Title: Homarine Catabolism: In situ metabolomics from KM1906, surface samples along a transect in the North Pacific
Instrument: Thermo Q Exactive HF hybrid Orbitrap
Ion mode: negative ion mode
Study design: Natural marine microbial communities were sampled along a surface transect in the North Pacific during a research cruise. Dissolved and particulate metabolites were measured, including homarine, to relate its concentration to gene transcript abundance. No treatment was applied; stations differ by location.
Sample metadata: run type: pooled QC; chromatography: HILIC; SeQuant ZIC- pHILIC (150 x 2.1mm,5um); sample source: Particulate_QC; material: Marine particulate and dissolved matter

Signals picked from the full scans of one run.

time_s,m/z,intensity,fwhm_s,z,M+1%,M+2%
262,378.848,1.9e5,18,-,-,-
262,262.099,7.9e4,9,-,-,-
262,326.188,6.3e4,46,-,-,-
264,316.739,2.0e5,20,-,-,-
264,188.905,1.9e5,14,-,-,-
265,300.870,3.9e5,19,-,-,-
265,157.011,9.7e4,28,-,-,-
265,443.644,6.7e4,17,-,-,-
266,215.837,1.3e5,35,-,-,-
266,82.029,8.9e4,11,-,-,-
266,217.836,8.1e4,23,-,-,-
266,138.940,6.6e4,39,-,-,-
267,212.017,1.2e5,35,-,-,-
267,318.737,1.0e5,24,-,-,-
267,292.192,7.9e4,42,-,-,-
268,146.024,7.5e4,16,-,-,-
268,253.217,6.1e4,8,-,-,-
270,212.132,1.1e5,29,-,-,-
270,145.051,5.9e4,6,-,-,-
271,394.002,1.3e5,27,-,-,-
273,140.968,7.7e4,24,-,-,-
273,166.017,6.0e4,6,-,-,-
273,68.013,5.6e4,12,-,-,-
274,285.271,5.7e4,25,-,-,-
274,350.072,5.3e4,16,-,-,-
275,147.962,1.2e5,23,-,-,-
275,241.217,8.5e4,133,-,-,-
275,74.990,5.7e4,8,-,-,-
276,146.965,2.8e5,20,-,-,-
276,61.017,1.3e5,5,-,-,-
276,300.980,1.1e5,23,-,-,-
276,244.130,1.0e5,106,-,-,-
277,135.050,3.5e5,28,-,-,-
277,266.090,2.8e5,27,-,-,-
277,63.991,1.7e5,25,-,-,-
277,112.998,6.9e4,13,-,-,-
277,314.929,6.3e4,28,-,-,-
278,236.951,9.5e4,30,-,-,-
279,61.001,2.5e5,17,-,-,-
279,288.072,1.8e5,27,-,-,-
